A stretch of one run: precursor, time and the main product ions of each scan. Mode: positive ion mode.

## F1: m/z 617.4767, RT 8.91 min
n m/z интенсивность
1 138.054 101
2 168.064 36
3 174.990 34
4 264.275 155
5 265.272 50
6 335.216 32
7 337.174 27
8 337.238 546
9 338.235 80
10 339.255 206
11 340.253 59
12 393.982 33
13 411.983 28
14 475.997 31
15 540.016 34
16 558.016 31
17 615.475 72
18 617.483 1000

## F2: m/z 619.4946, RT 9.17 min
n m/z интенсивность
1 267.938 66
2 269.939 47
3 270.981 41
4 274.926 39
5 289.954 56
6 290.927 75
7 331.957 121
8 337.237 59
9 339.253 721
10 340.257 99
11 351.965 74
12 352.948 44
13 353.959 61
14 373.966 69
15 393.973 214
16 413.979 145
17 415.975 164
18 455.989 239
19 457.985 65
20 476.000 207
21 477.991 376
22 478.992 44
23 540.012 1000
24 541.017 54
25 558.021 382
26 559.018 40
27 617.480 90
28 619.495 562

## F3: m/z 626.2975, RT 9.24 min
n m/z интенсивность
1 119.081 72
2 125.993 69
3 175.127 60
4 203.181 56
5 299.052 58
6 455.990 80
7 457.986 83
8 475.999 77
9 541.018 167
10 541.999 88
11 622.026 139
12 623.034 1000
13 623.966 55
14 624.031 226

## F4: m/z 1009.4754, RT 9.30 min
n m/z интенсивность
1 104.102 15
2 116.080 13
3 133.087 39
4 145.067 16
5 147.047 130
6 148.051 37
7 166.091 15
8 189.100 16
9 191.078 39
10 192.078 17
11 193.066 18
12 195.059 23
13 206.055 52
14 208.109 14
15 233.123 29
16 237.096 13
17 243.123 20
18 249.081 17
19 283.029 14
20 299.063 14
21 359.031 22
22 389.915 27
23 405.909 44
24 407.903 16
25 569.311 14
26 588.332 14
27 701.392 13
28 1009.470 1000

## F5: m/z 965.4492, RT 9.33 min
n m/z интенсивность
1 89.059 39
2 103.016 34
3 117.091 37
4 133.084 98
5 144.083 22
6 145.066 35
7 146.066 25
8 147.047 225
9 148.055 62
10 166.087 21
11 184.076 31
12 188.109 37
13 189.097 32
14 191.074 99
15 222.141 24
16 233.135 22
17 235.108 35
18 237.106 29
19 239.091 24
20 244.127 23
21 280.993 21
22 283.183 24
23 355.071 22
24 371.227 26
25 701.394 30
26 789.451 26
27 803.440 22
28 965.444 1000

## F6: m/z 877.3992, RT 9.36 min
n m/z интенсивность
1 121.032 20
2 133.085 63
3 145.067 34
4 146.071 27
5 147.048 186
6 148.052 30
7 177.112 39
8 184.074 466
9 185.080 21
10 188.100 25
11 189.092 44
12 191.075 45
13 192.073 22
14 225.047 23
15 233.117 22
16 235.096 30
17 268.000 23
18 283.186 28
19 283.999 63
20 295.088 31
21 299.070 20
22 303.991 25
23 305.977 46
24 355.067 24
25 359.030 20
26 569.312 25
27 623.504 18
28 877.399 1000

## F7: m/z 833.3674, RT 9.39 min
n m/z интенсивность
1 147.048 37
2 184.074 1000
3 185.078 44
4 833.371 249

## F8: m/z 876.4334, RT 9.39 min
n m/z интенсивность
1 125.002 48
2 133.084 195
3 145.067 124
4 147.048 461
5 148.050 56
6 177.046 52
7 177.112 108
8 184.073 1000
9 189.092 130
10 190.098 58
11 191.076 87
12 195.050 71
13 225.046 85
14 235.105 75
15 249.080 64
16 281.047 48
17 283.999 65
18 299.065 82
19 300.059 65
20 305.977 48
21 355.068 96
22 481.264 56
23 613.353 72
24 657.378 73
25 745.407 56
26 808.591 47
27 863.423 68
28 876.424 372

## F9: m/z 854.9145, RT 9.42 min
n m/z интенсивность
1 121.029 52
2 133.087 96
3 144.081 52
4 145.067 180
5 147.047 688
6 148.051 95
7 165.059 52
8 177.115 123
9 184.043 49
10 184.073 1000
11 188.106 60
12 189.094 168
13 191.073 176
14 195.052 92
15 225.045 181
16 233.118 47
17 235.099 116
18 281.048 59
19 299.058 64
20 305.984 60
21 359.028 102
22 375.207 51
23 393.207 50
24 429.092 63
25 569.308 104
26 657.365 123
27 833.421 49
28 854.909 404

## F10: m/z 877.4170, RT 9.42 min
n m/z интенсивность
1 133.086 183
2 145.070 145
3 147.046 276
4 148.054 100
5 177.111 145
6 184.072 1000
7 185.075 97
8 191.074 265
9 192.073 77
10 195.051 45
11 210.118 81
12 221.080 60
13 225.045 108
14 239.097 82
15 265.166 50
16 284.178 60
17 299.056 45
18 305.984 92
19 355.071 58
20 437.234 55
21 504.343 47
22 525.310 75
23 569.320 66
24 613.350 120
25 623.497 48
26 657.375 50
27 701.411 49
28 789.401 45

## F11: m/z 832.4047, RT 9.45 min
n m/z интенсивность
1 89.059 30
2 133.085 83
3 145.069 40
4 146.980 32
5 147.047 114
6 184.074 1000
7 185.077 59
8 191.075 56
9 239.097 31
10 299.059 30
11 650.524 31
12 832.398 153

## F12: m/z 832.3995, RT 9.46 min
n m/z интенсивность
1 145.069 39
2 147.048 157
3 177.113 68
4 184.074 1000
5 185.075 54
6 189.094 53
7 225.043 35
8 569.314 34
9 649.522 31
10 832.398 197

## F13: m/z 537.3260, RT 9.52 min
n m/z интенсивность
1 147.115 46
2 149.129 42
3 251.046 34
4 253.004 54
5 253.044 1000
6 254.048 167
7 256.259 38
8 264.270 48
9 271.054 65
10 281.296 47
11 282.278 349
12 283.278 63
13 307.112 37
14 309.105 921
15 310.108 172
16 311.102 54
17 327.119 55
18 350.123 37
19 363.175 42
20 364.177 33
21 365.169 844
22 366.174 137
23 421.231 154
24 499.275 89

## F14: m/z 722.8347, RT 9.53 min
n m/z интенсивность
1 126.004 39
2 145.067 216
3 147.051 156
4 177.122 60
5 178.116 39
6 184.073 1000
7 185.072 53
8 189.098 70
9 191.069 78
10 192.065 43
11 225.041 88
12 285.020 44
13 722.845 97

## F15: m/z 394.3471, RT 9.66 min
n m/z интенсивность
1 107.083 19
2 125.003 29
3 134.098 132
4 135.097 23
5 149.026 38
6 184.078 82
7 236.242 18
8 264.270 36
9 322.256 32
10 323.267 40
11 394.351 1000

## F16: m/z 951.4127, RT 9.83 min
n m/z интенсивность
1 121.031 25
2 145.067 76
3 147.048 116
4 148.052 26
5 149.044 41
6 184.073 121
7 189.093 24
8 191.076 43
9 195.055 21
10 233.125 22
11 235.101 32
12 239.095 52
13 241.093 29
14 277.148 19
15 279.122 19
16 300.058 26
17 344.976 21
18 355.072 40
19 356.074 25
20 357.077 22
21 429.087 25
22 431.090 19
23 599.507 25
24 613.359 21
25 782.581 39
26 783.562 18
27 784.583 25
28 951.410 1000

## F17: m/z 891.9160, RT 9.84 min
n m/z интенсивность
1 89.064 60
2 121.029 80
3 133.084 125
4 144.078 136
5 145.067 103
6 146.980 73
7 147.048 620
8 148.048 60
9 165.049 62
10 167.053 70
11 177.041 64
12 177.113 184
13 189.094 95
14 191.074 248
15 192.071 75
16 195.052 72
17 210.118 66
18 221.144 106
19 225.046 189
20 226.042 102
21 235.096 75
22 239.088 72
23 285.008 71
24 355.075 139
25 525.286 85
26 569.308 135
27 628.526 76
28 891.924 1000

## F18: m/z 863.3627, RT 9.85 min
n m/z интенсивность
1 131.069 15
2 144.074 17
3 145.061 26
4 146.071 16
5 147.049 93
6 148.050 16
7 169.036 17
8 177.111 36
9 184.076 34
10 185.082 18
11 189.097 50
12 191.072 83
13 193.072 18
14 199.095 15
15 226.038 20
16 235.098 26
17 264.271 33
18 277.146 18
19 283.995 16
20 299.045 15
21 299.071 16
22 305.029 18
23 520.517 19
24 525.292 25
25 597.318 15
26 747.497 18
27 806.567 50
28 863.361 1000

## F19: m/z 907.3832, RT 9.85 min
n m/z интенсивность
1 102.094 37
2 133.085 156
3 145.070 101
4 147.046 299
5 148.045 54
6 189.100 82
7 191.075 154
8 192.074 57
9 195.053 41
10 225.046 109
11 227.044 54
12 235.094 54
13 265.099 41
14 279.126 39
15 283.016 75
16 290.002 39
17 299.063 59
18 304.000 40
19 305.981 821
20 306.986 153
21 307.984 45
22 309.192 54
23 321.166 41
24 341.306 37
25 355.072 74
26 390.712 48
27 569.304 60
28 907.389 1000

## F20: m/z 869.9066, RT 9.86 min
n m/z интенсивность
1 133.087 241
2 145.069 179
3 147.049 583
4 148.050 115
5 166.093 100
6 177.115 65
7 184.076 92
8 188.108 58
9 189.097 96
10 191.073 182
11 221.068 91
12 221.138 115
13 225.043 119
14 233.124 61
15 251.058 68
16 268.004 56
17 283.177 58
18 299.065 105
19 355.066 93
20 393.218 78
21 437.232 68
22 481.274 67
23 569.311 75
24 849.385 60
25 866.351 141
26 867.366 213
27 868.364 107
28 869.912 1000

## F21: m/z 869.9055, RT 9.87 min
n m/z интенсивность
1 89.060 47
2 103.020 71
3 133.085 135
4 144.079 105
5 145.067 117
6 147.016 51
7 147.046 592
8 149.043 43
9 165.061 54
10 166.091 61
11 167.055 53
12 177.112 89
13 184.076 55
14 188.103 50
15 189.096 95
16 191.076 73
17 210.116 55
18 225.046 91
19 283.171 49
20 299.065 99
21 305.977 82
22 481.263 84
23 569.314 76
24 625.509 50
25 657.351 51
26 866.358 90
27 867.357 87
28 869.901 1000

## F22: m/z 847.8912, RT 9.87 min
n m/z интенсивность
1 115.072 46
2 121.027 76
3 133.082 99
4 144.080 93
5 145.069 172
6 146.074 53
7 147.047 323
8 148.052 72
9 165.064 46
10 177.110 73
11 184.071 256
12 185.079 110
13 188.106 39
14 189.096 137
15 191.075 60
16 195.053 62
17 221.133 51
18 223.069 40
19 225.047 57
20 232.109 44
21 235.100 51
22 239.089 99
23 299.062 64
24 525.293 43
25 569.316 47
26 570.317 42
27 701.395 43
28 847.893 1000

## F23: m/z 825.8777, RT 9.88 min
n m/z интенсивность
1 87.099 45
2 89.058 47
3 133.088 76
4 145.070 77
5 147.047 360
6 148.051 61
7 165.064 42
8 166.089 46
9 177.113 103
10 184.072 661
11 185.071 45
12 189.094 179
13 191.075 150
14 195.048 74
15 221.136 83
16 225.040 50
17 233.118 45
18 299.064 82
19 301.055 109
20 360.033 42
21 431.151 44
22 453.250 57
23 481.260 56
24 489.047 65
25 569.307 60
26 822.336 68
27 823.331 116
28 825.876 1000

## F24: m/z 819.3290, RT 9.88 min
n m/z интенсивность
1 124.996 34
2 133.086 51
3 145.068 82
4 146.981 47
5 147.046 75
6 165.054 40
7 177.112 38
8 184.073 1000
9 185.076 130
10 189.088 55
11 191.073 49
12 225.037 34
13 251.062 37
14 299.066 38
15 360.022 36
16 819.331 445

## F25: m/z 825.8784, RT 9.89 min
n m/z интенсивность
1 89.055 63
2 104.110 82
3 133.083 237
4 145.048 88
5 145.069 64
6 147.048 459
7 148.046 71
8 175.098 63
9 177.110 120
10 184.073 630
11 189.092 105
12 191.072 202
13 195.056 52
14 221.139 46
15 222.139 50
16 225.042 102
17 239.095 50
18 299.064 105
19 349.182 46
20 355.034 44
21 359.029 56
22 482.261 44
23 525.291 61
24 569.312 115
25 615.343 43
26 658.354 50
27 823.313 47
28 825.884 1000

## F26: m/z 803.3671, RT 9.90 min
n m/z интенсивность
1 101.057 59
2 124.997 118
3 145.065 68
4 146.984 354
5 147.046 176
6 148.048 151
7 177.108 97
8 184.073 1000
9 189.068 65
10 189.095 132
11 191.075 219
12 195.051 261
13 221.066 84
14 225.044 179
15 227.036 71
16 235.101 78
17 239.101 88
18 299.062 93
19 302.061 59
20 355.071 89
21 463.244 59
22 481.262 58
23 601.521 138
24 623.497 325
25 624.503 59
26 624.596 58
27 747.505 151
28 803.361 691

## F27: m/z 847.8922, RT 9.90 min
n m/z интенсивность
1 101.045 67
2 103.018 77
3 115.077 90
4 133.085 150
5 145.063 99
6 147.047 768
7 148.050 157
8 149.045 112
9 165.055 84
10 177.115 168
11 184.073 209
12 188.106 89
13 189.095 110
14 191.045 79
15 191.075 277
16 195.049 188
17 196.048 70
18 221.140 68
19 225.042 113
20 235.101 85
21 239.092 70
22 252.064 87
23 299.064 81
24 310.055 71
25 481.245 94
26 613.357 90
27 819.404 138
28 847.889 1000

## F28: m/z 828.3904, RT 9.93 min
n m/z интенсивность
1 133.031 53
2 133.085 74
3 134.089 70
4 145.067 68
5 147.046 229
6 149.038 57
7 177.118 89
8 184.073 399
9 191.074 109
10 227.050 60
11 281.050 65
12 285.006 53
13 297.143 55
14 299.065 89
15 355.079 79
16 481.264 72
17 525.279 79
18 569.310 79
19 649.511 64
20 745.439 54
21 825.377 758
22 825.878 986
23 826.382 1000
24 826.870 468
25 828.400 98

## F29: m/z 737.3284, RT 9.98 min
n m/z интенсивность
1 133.084 68
2 135.083 47
3 145.068 59
4 147.047 61
5 167.059 85
6 184.072 1000
7 185.075 96
8 189.092 154
9 191.077 106
10 280.128 52
11 299.065 82
12 363.186 65

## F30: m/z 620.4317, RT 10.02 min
n m/z интенсивность
1 204.973 53
2 254.931 47
3 269.934 57
4 285.951 48
5 287.946 50
6 289.943 76
7 309.953 57
8 331.953 69
9 351.961 104
10 353.959 62
11 373.961 44
12 393.969 219
13 411.979 46
14 413.978 178
15 415.970 101
16 455.987 184
17 457.981 71
18 475.996 265
19 477.988 422
20 478.986 63
21 494.001 63
22 539.926 66
23 540.008 1000
24 541.006 106
25 558.018 366
26 559.019 44
27 602.020 47
28 620.429 50

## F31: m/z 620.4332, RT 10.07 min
n m/z интенсивность
1 168.001 47
2 289.942 86
3 290.935 49
4 291.941 37
5 309.953 41
6 331.954 169
7 351.960 109
8 353.958 47
9 354.944 56
10 371.971 38
11 373.967 57
12 391.972 46
13 393.967 124
14 395.967 61
15 413.978 200
16 415.971 172
17 416.972 46
18 451.351 40
19 452.372 51
20 455.984 212
21 457.991 52
22 475.995 223
23 477.989 446
24 540.008 1000
25 541.021 75
26 558.020 358
27 559.020 37
28 620.425 125

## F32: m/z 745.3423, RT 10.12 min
n m/z интенсивность
1 133.084 68
2 147.043 32
3 177.041 41
4 184.039 35
5 184.073 1000
6 185.071 51
7 190.901 34
8 221.144 41
9 283.178 41
10 605.540 35
11 745.343 83

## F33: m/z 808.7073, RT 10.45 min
n m/z интенсивность
1 86.098 73
2 106.076 58
3 133.086 79
4 146.982 253
5 147.046 83
6 184.073 1000
7 297.163 66
8 465.235 49
9 623.497 150
10 701.376 46
11 747.485 47
12 750.512 65
13 806.571 61

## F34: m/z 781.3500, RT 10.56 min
n m/z интенсивность
1 146.984 140
2 177.114 77
3 184.073 1000
4 249.076 55
5 283.178 58
6 597.490 57
7 599.488 84
8 613.342 60
9 663.505 55
10 721.481 82
11 779.510 59
12 781.341 145

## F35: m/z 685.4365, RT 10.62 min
n m/z интенсивность
1 496.263 7
2 685.435 1000

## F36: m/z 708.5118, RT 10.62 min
n m/z интенсивность
1 180.106 35
2 319.108 39
3 439.202 119
4 440.205 65
5 495.107 43
6 495.265 1000
7 496.272 207
8 497.283 42
9 551.329 854
10 552.336 459
11 553.340 65
12 607.392 595
13 608.398 296
14 609.401 125
15 639.493 51
16 663.382 53
17 663.449 615
18 664.459 178
19 665.464 73
20 669.461 40

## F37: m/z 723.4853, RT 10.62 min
n m/z интенсивность
1 363.168 37
2 439.203 119
3 440.212 57
4 495.269 684
5 496.212 49
6 496.272 257
7 497.272 39
8 551.332 642
9 552.332 252
10 553.326 45
11 607.390 505
12 608.401 198
13 609.398 43
14 663.455 228
15 664.461 98
16 665.461 41
17 685.438 1000
18 686.439 289
19 703.446 31

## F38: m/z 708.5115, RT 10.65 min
n m/z интенсивность
1 383.150 72
2 439.202 174
3 440.211 53
4 495.182 33
5 495.266 1000
6 496.204 34
7 496.272 275
8 497.277 37
9 551.330 978
10 552.333 316
11 553.330 58
12 607.392 698
13 608.395 262
14 609.398 70
15 639.508 52
16 663.455 476
17 664.454 203
18 665.463 76

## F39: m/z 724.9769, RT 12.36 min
n m/z интенсивность
1 582.016 152
2 602.027 105
3 637.946 38
4 661.952 35
5 663.947 44
6 681.958 144
7 683.952 280
8 684.945 42
9 685.948 97
10 701.962 1000
11 702.961 129
12 703.965 382
13 704.957 56
14 711.957 229
15 712.955 45
16 713.957 112
17 724.973 61

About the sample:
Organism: Homo sapiens
Acquired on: maXis
Sample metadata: material: plasma
Data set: S aureus infection biomarkers
